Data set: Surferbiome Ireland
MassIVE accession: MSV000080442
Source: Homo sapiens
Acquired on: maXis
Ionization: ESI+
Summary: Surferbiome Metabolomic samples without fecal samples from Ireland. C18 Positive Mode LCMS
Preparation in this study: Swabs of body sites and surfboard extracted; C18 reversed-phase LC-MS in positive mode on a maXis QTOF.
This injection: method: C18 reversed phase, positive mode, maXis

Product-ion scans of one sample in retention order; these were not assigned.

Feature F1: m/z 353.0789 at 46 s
```text
353.081 | 100
117.073 | 14
250.932 | 13
257.163 | 12
313.895 | 11
97.098 | 11
281.950 | 10
242.910 | 9
340.842 | 9
325.155 | 9
329.160 | 9
331.223 | 9
87.044 | 9
341.195 | 9
```

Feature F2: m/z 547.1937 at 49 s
```text
337.106 | 100
338.106 | 17
233.078 | 13
339.110 | 7
234.083 | 7
337.152 | 5
432.055 | 4
76.019 | 3
487.113 | 3
373.241 | 3
204.233 | 3
235.827 | 3
202.230 | 3
330.864 | 3
```

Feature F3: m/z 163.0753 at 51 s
```text
163.074 | 100
105.032 | 82
111.084 | 21
94.028 | 19
127.075 | 19
140.993 | 17
84.957 | 17
102.970 | 15
144.000 | 15
133.980 | 14
131.897 | 14
```

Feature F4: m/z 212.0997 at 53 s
```text
149.060 | 100
105.033 | 56
150.062 | 16
104.879 | 7
195.123 | 6
106.034 | 6
154.125 | 6
85.065 | 6
153.056 | 6
111.075 | 5
137.095 | 5
172.103 | 5
129.927 | 5
197.115 | 5
```

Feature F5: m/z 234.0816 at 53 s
```text
234.083 | 100
105.032 | 59
111.080 | 58
159.028 | 53
209.963 | 53
177.199 | 52
188.149 | 50
102.059 | 49
160.992 | 48
229.940 | 47
185.232 | 45
213.082 | 44
114.096 | 41
207.854 | 41
```

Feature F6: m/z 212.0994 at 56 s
```text
149.060 | 100
105.034 | 47
150.062 | 12
195.125 | 8
123.043 | 7
151.071 | 5
154.074 | 5
148.887 | 5
95.089 | 4
154.092 | 4
182.059 | 4
191.059 | 4
106.033 | 4
147.192 | 4
```

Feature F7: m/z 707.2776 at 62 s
```text
365.136 | 100
366.135 | 35
337.171 | 30
112.052 | 28
545.078 | 26
455.142 | 22
324.793 | 22
466.969 | 21
304.840 | 20
379.035 | 19
253.010 | 18
515.989 | 18
408.937 | 17
361.121 | 17
```

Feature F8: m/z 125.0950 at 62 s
```text
113.034 | 100
84.047 | 85
90.020 | 85
116.064 | 82
97.063 | 78
89.937 | 66
```

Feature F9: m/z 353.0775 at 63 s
```text
263.094 | 100
351.213 | 75
251.167 | 73
151.120 | 72
163.082 | 70
174.159 | 70
177.091 | 67
323.994 | 67
276.152 | 65
335.181 | 65
335.254 | 65
276.023 | 64
283.039 | 64
207.135 | 63
```

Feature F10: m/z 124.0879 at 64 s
```text
124.087 | 100
82.028 | 76
106.943 | 72
75.079 | 61
97.072 | 60
105.930 | 57
81.069 | 44
79.054 | 42
```

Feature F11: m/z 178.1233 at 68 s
```text
178.125 | 100
118.088 | 39
97.968 | 33
135.945 | 32
137.093 | 32
150.012 | 31
160.100 | 29
162.007 | 28
119.051 | 27
120.053 | 27
133.985 | 24
143.106 | 24
121.969 | 18
123.051 | 17
```

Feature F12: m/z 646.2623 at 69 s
```text
315.122 | 100
149.059 | 97
333.163 | 55
337.107 | 40
135.001 | 38
316.124 | 32
277.018 | 30
316.150 | 25
362.971 | 25
234.039 | 24
289.145 | 24
150.068 | 23
375.017 | 23
225.109 | 23
```

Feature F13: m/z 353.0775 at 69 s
```text
270.131 | 100
351.208 | 87
205.081 | 82
221.151 | 81
295.046 | 79
317.242 | 74
315.122 | 71
334.305 | 64
326.023 | 62
293.079 | 58
351.117 | 57
353.081 | 56
146.075 | 54
266.990 | 49
```

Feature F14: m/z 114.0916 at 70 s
```text
114.091 | 100
101.021 | 5
```

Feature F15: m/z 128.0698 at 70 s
```text
128.069 | 100
111.082 | 68
101.061 | 61
83.048 | 59
108.986 | 56
112.933 | 45
```

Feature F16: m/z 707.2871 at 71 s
```text
365.137 | 100
367.141 | 29
366.138 | 27
460.800 | 22
422.882 | 20
280.919 | 17
495.078 | 14
655.038 | 14
366.169 | 14
355.934 | 14
188.165 | 13
651.385 | 13
457.941 | 12
640.966 | 12
```

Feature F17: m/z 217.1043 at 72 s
```text
105.033 | 100
217.105 | 77
195.048 | 45
165.012 | 31
125.061 | 29
197.006 | 25
159.101 | 24
177.038 | 24
194.941 | 23
199.101 | 22
177.978 | 22
201.115 | 21
149.064 | 19
160.989 | 19
```

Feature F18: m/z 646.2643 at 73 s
```text
337.104 | 100
149.061 | 49
332.147 | 30
261.111 | 29
316.129 | 26
82.024 | 22
315.123 | 21
150.061 | 20
483.046 | 20
105.036 | 18
547.233 | 17
513.224 | 15
305.854 | 14
337.142 | 14
```

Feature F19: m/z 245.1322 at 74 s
```text
226.002 | 100
172.113 | 83
175.102 | 81
245.135 | 80
221.083 | 77
151.071 | 73
219.938 | 70
227.202 | 69
166.134 | 67
128.948 | 66
211.134 | 62
229.217 | 58
149.154 | 55
187.092 | 55
```

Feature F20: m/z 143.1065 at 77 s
```text
143.105 | 100
125.096 | 83
97.065 | 49
97.110 | 48
107.083 | 44
126.104 | 44
134.010 | 42
106.851 | 37
84.966 | 36
128.015 | 34
124.959 | 32
125.983 | 29
127.039 | 28
```

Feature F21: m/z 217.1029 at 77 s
```text
217.106 | 100
131.885 | 71
183.152 | 67
97.065 | 59
153.091 | 57
155.065 | 57
195.045 | 56
159.964 | 55
215.019 | 55
165.091 | 54
132.100 | 50
87.046 | 49
183.101 | 48
116.068 | 47
```

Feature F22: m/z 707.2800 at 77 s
```text
365.131 | 100
233.076 | 40
337.105 | 30
366.134 | 29
367.140 | 24
365.171 | 21
536.609 | 20
385.022 | 20
326.978 | 19
315.976 | 17
686.028 | 17
333.016 | 17
407.046 | 16
471.059 | 16
```

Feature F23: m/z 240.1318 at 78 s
```text
163.075 | 100
105.034 | 30
117.090 | 24
223.124 | 16
181.022 | 13
153.995 | 13
195.119 | 13
99.078 | 12
183.106 | 12
164.080 | 11
177.117 | 11
223.175 | 11
178.998 | 11
181.081 | 11
```

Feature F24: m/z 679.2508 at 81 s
```text
365.136 | 100
337.104 | 59
366.139 | 21
338.109 | 12
339.109 | 5
237.951 | 4
244.107 | 4
338.159 | 4
344.153 | 4
366.216 | 4
353.400 | 4
363.168 | 4
311.845 | 3
229.232 | 3
```

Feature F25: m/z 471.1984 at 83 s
```text
261.110 | 100
298.305 | 36
163.078 | 30
261.080 | 28
215.020 | 27
337.109 | 27
233.071 | 26
229.151 | 26
301.179 | 24
244.126 | 23
305.090 | 23
225.109 | 21
234.082 | 21
212.798 | 19
```

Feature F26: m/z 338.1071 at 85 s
```text
338.107 | 100
151.098 | 12
275.063 | 10
277.084 | 10
171.121 | 9
227.256 | 9
335.210 | 9
276.321 | 9
105.038 | 9
293.229 | 8
237.068 | 8
235.083 | 8
311.084 | 8
317.048 | 8
```

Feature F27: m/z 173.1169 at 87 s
```text
155.108 | 100
127.113 | 50
112.045 | 42
105.038 | 41
99.080 | 38
109.102 | 35
150.012 | 31
173.119 | 29
154.000 | 25
```

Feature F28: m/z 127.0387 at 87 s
```text
127.042 | 100
108.046 | 47
74.938 | 5
```

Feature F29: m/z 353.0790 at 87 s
```text
233.085 | 100
351.221 | 89
271.200 | 62
331.121 | 53
234.079 | 46
334.305 | 43
335.301 | 41
223.062 | 39
257.118 | 39
167.040 | 38
349.053 | 38
342.065 | 36
136.045 | 33
295.056 | 32
```

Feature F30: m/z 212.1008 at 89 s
```text
149.060 | 100
105.034 | 56
150.064 | 28
151.061 | 9
120.149 | 7
127.113 | 6
106.035 | 5
95.087 | 5
184.135 | 5
123.044 | 4
169.117 | 4
212.100 | 4
113.117 | 4
195.077 | 4
```
